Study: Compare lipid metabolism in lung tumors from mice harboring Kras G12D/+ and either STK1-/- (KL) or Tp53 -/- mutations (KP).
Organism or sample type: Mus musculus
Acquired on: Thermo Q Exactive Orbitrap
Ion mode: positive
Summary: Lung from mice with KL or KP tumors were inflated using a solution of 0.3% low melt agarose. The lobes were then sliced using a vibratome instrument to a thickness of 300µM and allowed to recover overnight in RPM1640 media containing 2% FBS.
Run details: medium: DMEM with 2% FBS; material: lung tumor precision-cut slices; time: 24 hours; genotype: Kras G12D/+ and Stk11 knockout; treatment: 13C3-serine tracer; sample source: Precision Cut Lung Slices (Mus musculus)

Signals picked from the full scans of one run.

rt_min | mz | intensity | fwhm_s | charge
13.97 | 890.723 | 3.3e6 | 27 | -
13.97 | 632.634 | 2.4e6 | 5 | 1
13.97 | 760.622 | 1.8e6 | 6 | 1
13.97 | 615.580 | 1.5e6 | 6 | 1
13.97 | 978.773 | 1.4e6 | 5 | 1
13.97 | 932.809 | 1.2e6 | 10 | 1
13.97 | 1014.755 | 6.5e5 | 10 | -
13.97 | 685.653 | 6.4e5 | 6 | -
13.98 | 773.653 | 5.4e6 | 6 | 1
13.98 | 667.506 | 5.0e6 | 5 | 1
13.98 | 665.591 | 3.9e6 | 6 | 1
13.98 | 658.576 | 2.7e6 | 5 | 1
13.98 | 830.663 | 2.4e6 | 9 | -
13.98 | 660.629 | 1.3e6 | 5 | 1
13.98 | 637.561 | 9.9e5 | 4 | -
13.98 | 627.575 | 8.4e5 | 13 | -
13.98 | 824.651 | 6.1e5 | 9 | -
13.99 | 776.582 | 1.7e6 | 4 | 1
13.99 | 636.558 | 1.4e6 | 5 | -
13.99 | 784.622 | 1.1e6 | 9 | 1
13.99 | 1000.833 | 9.8e5 | 8 | -
13.99 | 892.728 | 9.8e5 | 15 | -
13.99 | 1017.765 | 9.3e5 | 7 | 1
13.99 | 641.551 | 8.4e5 | 8 | -
13.99 | 832.620 | 8.1e5 | 5 | 1
13.99 | 1280.075 | 7.8e5 | 3 | 1
13.99 | 630.596 | 6.2e5 | 5 | -
13.99 | 610.613 | 6.1e5 | 4 | 1
13.99 | 1054.805 | 6.1e5 | 9 | -
14.00 | 642.618 | 8.9e5 | 6 | 1
14.00 | 614.576 | 8.2e5 | 5 | -
14.01 | 681.618 | 7.1e6 | 7 | 1
14.01 | 904.678 | 9.6e5 | 6 | 1
14.02 | 802.669 | 5.5e6 | 10 | 1
14.02 | 626.572 | 1.9e6 | 7 | -
14.02 | 591.534 | 1.4e6 | 8 | -
14.02 | 598.572 | 1.2e6 | 3 | -
14.02 | 1467.228 | 6.2e5 | 3 | -
14.04 | 1245.530 | 1.0e6 | 8 | 2
14.04 | 592.538 | 7.4e5 | 5 | -
14.05 | 678.566 | 3.5e6 | 11 | 1
14.05 | 835.174 | 1.1e6 | 7 | 1
14.05 | 534.325 | 1.0e6 | 5 | 2
14.05 | 896.701 | 8.4e5 | 9 | -
14.06 | 853.655 | 4.5e6 | 9 | 1
14.06 | 1652.375 | 1.4e6 | 6 | 1
14.06 | 830.718 | 1.0e6 | 6 | -
14.06 | 838.182 | 8.2e5 | 7 | -
14.06 | 1550.264 | 7.8e5 | 6 | 1
14.06 | 1242.019 | 6.4e5 | 4 | 2
14.06 | 1655.386 | 6.4e5 | 5 | -
14.06 | 1652.876 | 6.0e5 | 6 | 2
14.07 | 1643.388 | 8.0e5 | 6 | -
14.07 | 874.750 | 6.7e5 | 6 | -
14.07 | 1234.037 | 6.1e5 | 6 | 2
14.08 | 894.694 | 3.8e6 | 12 | -
14.08 | 840.689 | 9.5e5 | 9 | -
14.09 | 1656.407 | 1.0e6 | 6 | -
14.09 | 1549.260 | 1.0e6 | 8 | -
14.09 | 1654.381 | 9.5e5 | 8 | -
14.09 | 838.631 | 8.1e5 | 13 | -
14.10 | 752.582 | 1.6e6 | 6 | 1
14.10 | 1067.644 | 1.1e6 | 10 | -
14.10 | 638.635 | 1.1e6 | 7 | -
14.11 | 1657.412 | 1.3e6 | 6 | 1
14.11 | 637.633 | 9.0e5 | 6 | -
14.11 | 636.628 | 8.5e5 | 6 | -
14.12 | 895.697 | 2.1e6 | 12 | -
14.12 | 607.612 | 1.9e6 | 5 | -
14.12 | 1004.789 | 1.8e6 | 6 | 1
14.12 | 1245.028 | 6.5e5 | 7 | -
14.12 | 633.565 | 5.9e5 | 4 | -
14.13 | 880.679 | 1.7e6 | 8 | 1
14.13 | 1459.289 | 7.7e5 | 5 | 1
14.14 | 580.602 | 1.1e6 | 5 | -
14.14 | 1244.218 | 8.3e5 | 4 | 1
14.14 | 1068.648 | 8.3e5 | 10 | -
14.14 | 942.746 | 6.5e5 | 17 | -
14.14 | 1266.201 | 6.4e5 | 4 | 1
14.15 | 644.595 | 3.7e6 | 6 | 1
14.15 | 876.684 | 1.8e6 | 7 | -
14.15 | 586.592 | 9.7e5 | 4 | 1
14.15 | 846.667 | 6.4e5 | 13 | -
14.16 | 658.577 | 2.2e6 | 6 | 1
14.17 | 539.531 | 2.3e6 | 5 | 1
14.17 | 647.561 | 2.1e6 | 6 | -
14.17 | 781.742 | 1.6e6 | 20 | -
14.17 | 829.687 | 1.5e6 | 11 | 1
14.17 | 1270.236 | 1.2e6 | 5 | 1
14.17 | 834.637 | 8.7e5 | 8 | 1
14.18 | 775.722 | 3.4e6 | 19 | -
14.18 | 906.259 | 2.3e6 | 5 | 1
14.18 | 677.655 | 2.2e6 | 6 | 1
14.18 | 820.670 | 1.6e6 | 9 | -
14.18 | 783.749 | 1.1e6 | 17 | 1
14.18 | 1292.218 | 1.0e6 | 5 | 1
14.18 | 669.542 | 9.9e5 | 7 | 1
14.18 | 877.687 | 9.7e5 | 8 | 1
14.18 | 689.590 | 7.8e5 | 6 | -
14.18 | 1486.307 | 6.7e5 | 8 | -
14.18 | 679.430 | 6.3e5 | 6 | -
14.19 | 636.656 | 1.4e6 | 6 | -
14.19 | 676.651 | 9.7e5 | 6 | -
14.19 | 1078.806 | 6.6e5 | 6 | 1
14.20 | 794.705 | 1.2e6 | 12 | -
14.20 | 1303.295 | 9.8e5 | 4 | 1
14.21 | 622.578 | 5.6e6 | 7 | 1
14.21 | 856.679 | 2.3e6 | 10 | 1
14.21 | 1223.124 | 7.4e5 | 5 | 1
14.21 | 787.762 | 6.4e5 | 16 | -
14.21 | 950.801 | 6.4e5 | 4 | -
14.22 | 1318.233 | 6.6e6 | 4 | 1
14.22 | 1296.251 | 6.6e6 | 4 | 1
14.22 | 771.708 | 4.9e6 | 18 | -
14.22 | 575.501 | 4.0e6 | 6 | 1
14.22 | 605.551 | 3.9e6 | 7 | 1
14.22 | 777.729 | 3.6e6 | 18 | 1
14.22 | 773.715 | 3.2e6 | 20 | -
14.22 | 686.585 | 2.6e6 | 14 | 1
14.22 | 828.684 | 2.5e6 | 12 | -
14.22 | 654.666 | 1.6e6 | 9 | -
14.22 | 840.647 | 9.2e5 | 13 | -
14.22 | 1325.277 | 9.2e5 | 5 | 1
14.22 | 785.755 | 9.0e5 | 17 | -
14.22 | 771.647 | 8.8e5 | 19 | -
14.22 | 1422.279 | 6.3e5 | 14 | 1
14.23 | 707.677 | 2.6e6 | 14 | 1
14.23 | 612.608 | 2.5e6 | 7 | 1
14.23 | 810.638 | 1.4e6 | 6 | 1
14.23 | 919.849 | 1.0e6 | 19 | 1
14.23 | 808.661 | 7.8e5 | 9 | 1
14.23 | 1030.805 | 1.4e6 | 12 | 1
14.24 | 793.702 | 2.5e6 | 13 | -
14.24 | 774.718 | 2.3e6 | 19 | -
14.24 | 849.676 | 1.5e6 | 9 | -
14.24 | 790.692 | 1.3e6 | 14 | -
14.25 | 940.739 | 2.3e6 | 16 | 1
14.25 | 922.771 | 1.4e6 | 8 | 1
14.25 | 864.647 | 8.9e5 | 16 | 1
14.25 | 679.584 | 8.9e5 | 6 | 1
14.26 | 943.749 | 3.2e6 | 16 | 1
14.26 | 728.582 | 2.6e6 | 7 | 1
14.26 | 902.700 | 1.2e6 | 9 | 1
14.26 | 836.695 | 9.9e5 | 5 | -
14.26 | 653.663 | 6.7e5 | 5 | -
14.27 | 802.632 | 6.9e6 | 8 | 1
14.27 | 718.539 | 9.9e5 | 6 | 1
14.27 | 652.659 | 9.1e5 | 5 | -
14.28 | 847.730 | 2.7e6 | 11 | 1
14.28 | 855.758 | 1.5e6 | 10 | -
14.28 | 854.754 | 1.4e6 | 9 | -
14.28 | 740.619 | 1.1e6 | 10 | 1
14.28 | 674.629 | 9.8e5 | 6 | -
14.28 | 857.763 | 7.0e5 | 12 | 1
14.28 | 940.772 | 6.8e5 | 5 | -
14.29 | 952.833 | 3.6e6 | 28 | -
14.29 | 849.737 | 3.1e6 | 11 | 1
14.29 | 1267.150 | 1.2e6 | 6 | -
14.29 | 634.576 | 7.6e5 | 6 | 1
14.29 | 1054.805 | 7.4e5 | 6 | 1
14.29 | 871.679 | 6.6e5 | 9 | -
14.30 | 852.684 | 3.9e6 | 8 | 1
14.30 | 863.697 | 3.6e6 | 10 | 1
14.30 | 597.545 | 3.5e6 | 6 | 1
14.30 | 848.672 | 2.7e6 | 10 | -
14.30 | 776.725 | 2.5e6 | 19 | -
14.30 | 780.739 | 1.4e6 | 19 | -
14.30 | 958.857 | 1.3e6 | 27 | -
14.30 | 635.501 | 1.1e6 | 6 | 1
14.30 | 875.691 | 7.7e5 | 12 | -
14.30 | 617.550 | 7.1e5 | 9 | -
14.30 | 824.614 | 7.0e5 | 7 | -
14.30 | 1010.913 | 6.5e5 | 22 | 1
14.30 | 1216.065 | 6.5e5 | 3 | 1
14.30 | 861.777 | 6.1e5 | 9 | -
14.30 | 825.676 | 6.0e5 | 4 | -
14.30 | 853.751 | 2.3e6 | 11 | -
14.30 | 770.681 | 1.1e6 | 16 | 1
14.30 | 858.738 | 8.0e5 | 8 | 1
14.30 | 652.587 | 6.9e5 | 10 | -
14.31 | 955.843 | 3.3e6 | 26 | 1
14.31 | 1174.055 | 1.4e6 | 5 | 1
14.31 | 1268.153 | 9.8e5 | 7 | 1
14.31 | 674.599 | 8.8e5 | 5 | -
14.31 | 633.506 | 8.3e5 | 6 | 1
14.31 | 872.743 | 7.5e5 | 14 | -
14.31 | 821.663 | 6.6e5 | 9 | -
14.32 | 704.582 | 4.8e6 | 6 | 1
14.32 | 828.648 | 4.7e6 | 7 | 1
14.32 | 758.383 | 1.2e6 | 7 | -
14.32 | 782.744 | 9.8e5 | 15 | -
14.32 | 824.673 | 9.1e5 | 10 | -
14.32 | 958.823 | 8.7e5 | 18 | 1
14.32 | 936.838 | 8.4e5 | 6 | -
14.32 | 523.472 | 7.2e5 | 9 | -
14.33 | 1049.898 | 1.2e6 | 15 | 1
14.33 | 558.544 | 8.5e5 | 6 | -
14.34 | 649.516 | 1.5e6 | 2 | -
14.34 | 721.593 | 6.9e5 | 7 | -
14.34 | 812.672 | 6.8e5 | 24 | -
